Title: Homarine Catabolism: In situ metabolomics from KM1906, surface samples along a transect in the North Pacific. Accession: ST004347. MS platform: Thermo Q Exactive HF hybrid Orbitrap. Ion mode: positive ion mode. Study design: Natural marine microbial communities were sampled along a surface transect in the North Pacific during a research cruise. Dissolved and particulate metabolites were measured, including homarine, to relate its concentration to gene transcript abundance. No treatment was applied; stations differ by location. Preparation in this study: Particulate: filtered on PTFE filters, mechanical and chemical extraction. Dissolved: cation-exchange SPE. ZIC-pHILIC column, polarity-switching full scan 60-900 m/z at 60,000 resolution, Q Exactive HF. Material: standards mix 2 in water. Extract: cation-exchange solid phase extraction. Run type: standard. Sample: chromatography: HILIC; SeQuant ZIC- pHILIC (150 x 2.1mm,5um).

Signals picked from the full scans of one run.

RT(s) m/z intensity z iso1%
163 134.063 8.9e4 - -
163 148.112 2.4e4 - -
163 354.099 2.3e4 - -
164 223.977 5.8e4 - -
164 126.128 5.0e4 - -
164 384.358 3.0e4 - -
164 536.165 2.2e4 - -
164 250.129 2.1e4 - -
166 324.217 3.2e4 - -
166 227.279 2.9e4 - -
166 255.022 2.3e4 - -
167 126.128 3.8e4 - -
167 396.916 2.3e4 - -
167 388.212 2.0e4 - -
167 313.176 2.0e4 - -
168 172.097 2.2e4 - -
169 105.045 4.1e4 - -
169 117.102 3.1e4 - -
169 158.118 2.7e4 - -
169 680.480 2.6e4 - -
169 107.086 2.0e4 - -
170 141.113 8.6e4 - -
170 313.996 5.2e4 - -
170 318.028 3.2e4 - -
170 261.121 3.1e4 - -
170 73.065 3.0e4 - -
170 113.071 2.4e4 - -
170 84.081 2.2e4 - -
172 212.041 2.9e4 - -
173 171.014 1.4e5 - -
173 227.032 3.4e4 - -
173 289.248 2.4e4 - -
173 107.061 2.3e4 - -
173 428.275 2.1e4 - -
173 229.068 5.4e4 - -
173 367.094 3.8e4 - -
174 122.027 1.2e5 - -
174 180.138 5.3e4 - -
174 186.952 2.0e4 - -
175 84.058 3.0e4 - -
175 140.107 2.8e4 - -
175 116.127 2.4e4 - -
176 225.134 2.6e4 - -
176 111.056 2.2e4 - -
176 227.274 2.1e4 - -
177 143.154 4.9e4 - -
177 202.180 2.3e4 - -
177 117.111 2.2e4 - -
177 129.102 2.0e4 - -
178 122.097 3.2e4 - -
178 191.111 2.4e4 - -
179 122.068 1.3e5 - -
179 127.050 6.4e4 - -
179 354.051 4.9e4 - -
179 162.058 3.1e4 - -
179 475.297 2.3e4 - -
180 256.165 2.4e4 - -
180 178.986 2.4e4 - -
181 156.150 3.8e4 - -
181 237.153 3.5e4 - -
181 193.002 2.9e4 - -
183 98.985 3.6e4 - -
184 85.077 7.8e4 - -
184 215.142 1.0e5 - -
184 257.153 7.0e4 - -
184 475.110 5.5e4 - -
184 285.200 4.7e4 - -
184 250.093 4.5e4 - -
184 362.984 3.8e4 - -
184 460.993 3.0e4 - -
184 184.965 2.6e4 - -
185 316.086 4.7e4 - -
185 339.162 4.1e4 - -
185 339.088 2.7e4 - -
186 103.039 1.3e5 - -
186 520.355 8.6e4 - -
186 293.010 5.6e4 - -
186 244.191 4.8e4 - -
186 421.045 3.7e4 - -
186 330.966 3.7e4 - -
186 355.368 3.1e4 - -
186 400.215 2.6e4 - -
186 88.051 2.6e4 - -
187 105.055 1.5e5 - -
187 134.063 5.9e4 - -
187 227.276 5.4e4 - -
187 192.087 4.1e4 - -
188 256.263 5.3e4 - -
188 442.225 3.5e4 - -
188 359.075 3.4e4 - -
189 210.017 9.3e4 - -
189 343.295 7.5e4 - -
189 344.076 4.8e4 - -
189 420.332 4.4e4 - -
191 165.568 6.0e4 - -
191 84.057 3.7e4 - -
192 92.058 5.3e4 - -
193 85.077 1.1e5 - -
193 82.053 6.6e4 - -
193 69.045 6.1e4 - -
